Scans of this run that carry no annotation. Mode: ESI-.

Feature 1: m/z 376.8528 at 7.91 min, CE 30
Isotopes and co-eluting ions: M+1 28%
                  mz    RelativeIntensity
             116.931                  950
             358.843                  999

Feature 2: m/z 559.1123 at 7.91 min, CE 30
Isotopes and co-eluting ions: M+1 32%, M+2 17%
                  mz    RelativeIntensity
             128.035                  237
             301.028                  999
             390.087                  103
             430.052                  326
             430.069                  651
             430.089                  326
             515.103                  475
             515.148                  357
             541.091                  365
             541.109                  731

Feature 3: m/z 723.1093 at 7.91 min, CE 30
                  mz    RelativeIntensity
             581.082                  571
             641.123                  999

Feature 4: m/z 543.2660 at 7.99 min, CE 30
                  mz    RelativeIntensity
              59.015                   65
             127.049                   24
             139.051                   25
             141.017                   25
             145.062                   43
             224.068                   75
             225.044                   32
             265.141                   92
             269.131                   59
             273.103                   47
             300.172                  155
             397.185                   71
             422.819                   44
             436.865                   15
             512.750                   16
             525.300                   33
             526.199                   49
             526.234                   68
             526.257                   23
             543.259                  999

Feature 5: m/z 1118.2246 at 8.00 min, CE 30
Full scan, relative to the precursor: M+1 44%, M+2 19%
                  mz    RelativeIntensity
            1038.264                    9
            1118.232                  999

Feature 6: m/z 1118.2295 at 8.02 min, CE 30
                  mz    RelativeIntensity
            1038.237                   10
            1118.242                  999

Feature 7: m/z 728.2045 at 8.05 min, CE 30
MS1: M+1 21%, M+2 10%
                  mz    RelativeIntensity
              61.989                  170
             141.020                   14
             161.050                    7
             587.193                   35
             725.903                   23
             728.210                  999

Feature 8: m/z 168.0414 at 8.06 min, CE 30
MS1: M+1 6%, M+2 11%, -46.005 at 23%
                  mz    RelativeIntensity
              78.959                  604
             120.938                  598
             121.944                  450
             131.959                  156
             149.977                  999
             150.057                  666

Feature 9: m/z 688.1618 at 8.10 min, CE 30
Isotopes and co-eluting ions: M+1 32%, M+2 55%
                  mz    RelativeIntensity
              59.014                  101
             141.020                  227
             440.115                  267
             568.154                  228
             582.781                  231
             641.896                  242
             642.664                  444
             643.065                  807
             643.435                  161
             643.485                  323
             646.289                  162
             646.584                  405
             647.598                  405
             647.948                  243
             649.541                  243
             670.129                  649
             670.158                  999

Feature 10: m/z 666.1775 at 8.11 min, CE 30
                  mz    RelativeIntensity
             141.016                    6
             179.057                   10
             279.043                    5
             279.055                    9
             408.097                   15
             519.131                    8
             537.127                   25
             537.152                   16
             573.273                    6
             604.180                    6
             644.206                    6
             648.136                    8
             648.167                   59
             648.350                   23
             666.177                  999

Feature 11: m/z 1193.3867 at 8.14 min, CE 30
                  mz    RelativeIntensity
            1133.361                  999

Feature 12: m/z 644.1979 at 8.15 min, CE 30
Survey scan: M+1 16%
                  mz    RelativeIntensity
             128.036                   20
             239.071                   26
             386.118                   14
             515.166                   13
             517.931                   13
             556.260                   16
             581.887                   10
             608.199                   10
             626.128                   10
             626.198                   90
             626.291                   12
             644.204                  999

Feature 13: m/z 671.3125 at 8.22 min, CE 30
                  mz    RelativeIntensity
              59.012                    9
              59.018                   20
             141.016                   71
             565.802                   61
             653.318                   22
             653.343                   22
             671.311                  999

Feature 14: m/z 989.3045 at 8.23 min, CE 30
                  mz    RelativeIntensity
             141.022                   87
             503.136                   63
             503.163                   79
             647.190                   96
             665.183                   67
             665.202                  316
             665.262                   73
             707.206                  178
             707.239                  113
             809.238                   74
             809.260                  161
             827.242                   47
             827.274                  369
             840.064                   55
             866.476                   83
             869.271                  999
             911.300                  114
             971.322                  374

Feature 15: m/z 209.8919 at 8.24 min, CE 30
                  mz    RelativeIntensity
              78.959                  999
             158.923                  176

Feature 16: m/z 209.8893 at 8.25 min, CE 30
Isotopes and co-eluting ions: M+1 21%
                  mz    RelativeIntensity
              78.959                  999
             158.928                  253

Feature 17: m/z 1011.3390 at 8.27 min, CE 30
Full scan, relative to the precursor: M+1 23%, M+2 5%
                  mz    RelativeIntensity
             304.099                   46
             424.133                   46
             454.159                  215
             508.173                   42
             526.168                  199
             526.188                   58
             909.326                  109
             951.327                  999
             951.380                   66
             993.341                  211
             993.380                   59
            1011.345                  146

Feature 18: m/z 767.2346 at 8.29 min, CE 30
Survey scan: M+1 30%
                  mz    RelativeIntensity
              59.013                   48
             255.098                  100
             257.270                  134
             323.097                  113
             503.150                  328
             503.183                  140
             545.165                  706
             603.277                  205
             605.190                  924
             605.214                  103
             707.201                  111
             707.229                  999

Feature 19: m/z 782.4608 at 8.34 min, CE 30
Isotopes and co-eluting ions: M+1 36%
                  mz    RelativeIntensity
              59.017                   11
             141.014                    9
             698.814                   13
             711.740                    7
             782.466                  999

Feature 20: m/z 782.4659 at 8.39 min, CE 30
                  mz    RelativeIntensity
             141.017                    5
             626.045                    8
             707.696                    9
             733.341                   22
             782.462                  999

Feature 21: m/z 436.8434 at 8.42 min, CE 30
                  mz    RelativeIntensity
              59.015                  260
             354.910                  424
             358.871                  284
             374.838                  291
             400.831                  301
             400.902                  601
             418.905                  999

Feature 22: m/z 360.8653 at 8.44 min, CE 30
                  mz    RelativeIntensity
              59.012                  232
             234.936                  265
             262.869                  140
             265.150                  985
             272.883                  999
             298.897                  299
             300.852                   75

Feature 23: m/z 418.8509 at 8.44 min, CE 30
                  mz    RelativeIntensity
              59.014                  170
             116.928                  133
             340.827                  999
             356.916                  139
             358.846                  373

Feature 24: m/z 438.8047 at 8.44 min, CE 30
                  mz    RelativeIntensity
             265.146                  999

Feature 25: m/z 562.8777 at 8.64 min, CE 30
                  mz    RelativeIntensity
              59.016                   95
             248.983                  467
             265.143                  214
             339.911                  416
             442.830                  207
             442.851                  207
             469.806                   71
             471.949                  999
             471.980                  214
             480.895                  288
             482.833                  217
             484.912                   72
             500.909                   74
             502.781                  663
             518.808                   75
             526.839                  301

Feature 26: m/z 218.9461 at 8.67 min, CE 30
                  mz    RelativeIntensity
              59.015                  999
              60.015                   55
              78.961                  383
              80.915                   51
             100.987                  190
             102.972                   43
             112.940                   45
             114.972                   81
             116.952                   61
             116.973                   63
             116.996                   61
             130.954                  259
             131.006                   48
             132.983                   94
             136.950                  202
             137.020                   50
             156.947                   71
             156.984                  159
             157.018                  281
             158.930                  169
             158.987                  216
             160.897                   72
             178.929                   57
             182.983                   76
             200.903                   80

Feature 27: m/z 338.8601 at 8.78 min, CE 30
                  mz    RelativeIntensity
             158.924                   50
             249.980                   58
             260.860                  999
             260.922                   67
             276.876                   53
             278.868                  102

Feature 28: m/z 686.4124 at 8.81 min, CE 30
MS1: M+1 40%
                  mz    RelativeIntensity
              59.014                   13
             141.015                   20
             589.819                   37
             642.398                  214
             686.418                  999

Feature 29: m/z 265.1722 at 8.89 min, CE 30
                  mz    RelativeIntensity
              96.960                  999

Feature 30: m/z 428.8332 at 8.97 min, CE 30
                  mz    RelativeIntensity
              43.003                  146
              59.015                  714
              78.958                  124
             116.927                  557
             129.017                  159
             248.975                  151
             254.876                  286
             254.894                  111
             265.152                  284
             286.918                  237
             314.853                  999
             329.915                  190
             329.934                  254
             337.910                  257

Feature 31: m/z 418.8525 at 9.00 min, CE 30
                  mz    RelativeIntensity
              59.015                   82
             238.895                  139
             260.865                   95
             265.141                   52
             276.935                   44
             318.855                   62
             318.893                   67
             319.883                   43
             340.825                  999
             358.837                  286
             382.870                   42
             400.864                   43

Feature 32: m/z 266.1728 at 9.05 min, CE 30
                  mz    RelativeIntensity
              96.959                  999
              97.961                   55

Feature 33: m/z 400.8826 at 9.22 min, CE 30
                  mz    RelativeIntensity
              59.014                  851
              61.990                  153
              78.959                  130
             145.093                  235
             256.897                  429
             256.929                  234
             272.897                   80
             274.901                  999
             274.960                  242
             300.892                  844
             300.986                  253
             312.911                  775
             320.840                  240
             322.856                  350
             338.855                  493
             338.894                  986
             338.926                  359
             340.817                  180
             340.921                  180
             382.812                  286
             382.824                  131
             382.897                  381

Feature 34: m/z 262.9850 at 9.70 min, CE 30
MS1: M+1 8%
                  mz    RelativeIntensity
              59.014                  276
             138.945                   67
             141.007                  201
             182.947                  306
             222.959                  337
             222.983                  422
             262.988                  999

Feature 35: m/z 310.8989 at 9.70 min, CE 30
                  mz    RelativeIntensity
             232.923                   54
             274.879                  999

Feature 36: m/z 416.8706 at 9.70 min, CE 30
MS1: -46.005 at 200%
                  mz    RelativeIntensity
              59.012                  447
             274.886                  579
             302.889                  347
             354.875                  282
             380.850                  999
             398.844                  832
             398.859                  932

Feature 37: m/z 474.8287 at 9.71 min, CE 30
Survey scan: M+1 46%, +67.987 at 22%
                  mz    RelativeIntensity
             412.819                  581
             438.801                  999
             456.798                  408

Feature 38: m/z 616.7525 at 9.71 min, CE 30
                  mz    RelativeIntensity
             562.758                  999
             580.750                  870

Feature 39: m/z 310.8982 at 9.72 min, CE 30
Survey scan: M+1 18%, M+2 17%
                  mz    RelativeIntensity
             232.923                   48
             274.879                  999

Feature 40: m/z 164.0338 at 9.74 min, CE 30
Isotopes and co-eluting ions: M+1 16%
                  mz    RelativeIntensity
              42.003                  999

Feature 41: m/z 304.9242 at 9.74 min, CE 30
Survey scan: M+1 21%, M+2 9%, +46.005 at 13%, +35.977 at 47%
                  mz    RelativeIntensity
             131.050                   65
             208.941                   90
             226.950                  269
             244.967                   66
             286.920                  999

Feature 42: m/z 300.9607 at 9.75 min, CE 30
                  mz    RelativeIntensity
              43.000                  314
              59.014                  310
              61.987                   86
             214.930                  161
             216.901                  162
             226.951                   83
             238.903                  540
             248.965                  173
             248.979                  378
             282.944                  269
             282.959                  999

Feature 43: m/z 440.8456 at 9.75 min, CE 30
                  mz    RelativeIntensity
              96.970                   51
             265.149                  999
             266.146                  247
             267.146                  874
             267.164                  220
             274.878                   83
             280.905                  259
             340.862                  606
             342.861                  127
             342.887                  127
             358.842                  163
             360.831                   98
             378.823                  134
             386.819                  237
             404.837                  425
             404.887                   69
             404.900                  104
             422.861                  987
             422.882                  141

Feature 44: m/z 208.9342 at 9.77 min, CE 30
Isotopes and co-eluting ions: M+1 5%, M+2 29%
                  mz    RelativeIntensity
              76.969                   42
              87.010                   43
             136.937                  631
             154.947                  999
             173.025                   53

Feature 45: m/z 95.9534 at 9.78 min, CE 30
                  mz    RelativeIntensity
              60.966                   96
              77.970                  999
              79.958                  121

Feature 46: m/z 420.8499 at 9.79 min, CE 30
                  mz    RelativeIntensity
              59.014                  125
             314.850                  145
             320.877                  328
             340.842                  150
             342.851                  170
             342.870                  170
             360.863                   77
             384.838                  999
             384.881                  519
             384.910                  200
             402.808                  245
             402.844                  123
             402.861                  204

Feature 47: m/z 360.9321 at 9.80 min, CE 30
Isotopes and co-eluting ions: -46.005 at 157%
                  mz    RelativeIntensity
              43.001                  152
              59.015                  267
              96.958                  125
             187.064                  285
             216.905                  102
             248.978                  219
             257.925                  242
             260.923                  187
             265.144                  999
             276.879                  231
             298.869                  400
             298.914                  180
             298.967                  120
             316.863                  206
             342.866                  257
             342.897                  129
             342.917                  257

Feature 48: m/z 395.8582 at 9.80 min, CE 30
                  mz    RelativeIntensity
              59.015                  507
             116.928                  487
             117.933                  489
             237.872                  509
             255.865                  432
             255.881                  576
             274.881                  100
             299.870                  104
             341.860                  999
             359.831                  342
             359.852                  114
             377.867                  350
             377.893                  233

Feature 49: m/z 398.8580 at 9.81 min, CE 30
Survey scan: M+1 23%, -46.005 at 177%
                  mz    RelativeIntensity
              43.001                   71
              59.014                   98
              61.989                   64
             139.940                   43
             236.899                   56
             280.911                   46
             284.950                   77
             296.855                  141
             296.878                   47
             298.904                   86
             314.862                   89
             314.873                  177
             318.884                  292
             336.850                  150
             362.847                  999
             362.912                  121
             380.840                  142
             380.861                   71
             380.894                   89

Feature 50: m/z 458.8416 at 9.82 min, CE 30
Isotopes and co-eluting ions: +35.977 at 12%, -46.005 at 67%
                  mz    RelativeIntensity
              43.000                   84
             274.890                   88
             280.912                  119
             285.020                  149
             340.868                  255
             342.854                  164
             356.897                   49
             358.883                   97
             362.853                  169
             378.803                  103
             378.848                  200
             396.863                  715
             422.845                  539
             422.869                  999
             422.887                  159
             422.901                   53
             440.823                  274
             440.841                  306
             440.861                  186

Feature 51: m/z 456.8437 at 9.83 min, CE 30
                  mz    RelativeIntensity
              42.003                  114
              96.962                  116
              96.971                  174
             318.891                  105
             376.826                  914
             376.904                  457
             378.817                  115
             378.838                  229
             402.816                  354
             420.814                  845
             420.832                  763
             420.848                  944
             420.879                  999

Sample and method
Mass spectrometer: ABI Sciex 6600 TripleTOF
Preparation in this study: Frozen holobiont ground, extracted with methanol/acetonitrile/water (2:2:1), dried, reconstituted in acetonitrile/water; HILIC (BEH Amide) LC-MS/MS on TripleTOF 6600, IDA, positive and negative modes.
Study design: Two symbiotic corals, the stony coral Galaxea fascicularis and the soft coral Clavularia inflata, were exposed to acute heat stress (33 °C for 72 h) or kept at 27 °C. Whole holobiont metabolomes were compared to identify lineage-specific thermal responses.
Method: HILIC, negative mode
Run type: pooled QC
Sample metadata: sample source: holobiont; chromatography: HILIC; ACQUITY UPLC BEH Amide (100 x 2.1mm,1.7um)
Project: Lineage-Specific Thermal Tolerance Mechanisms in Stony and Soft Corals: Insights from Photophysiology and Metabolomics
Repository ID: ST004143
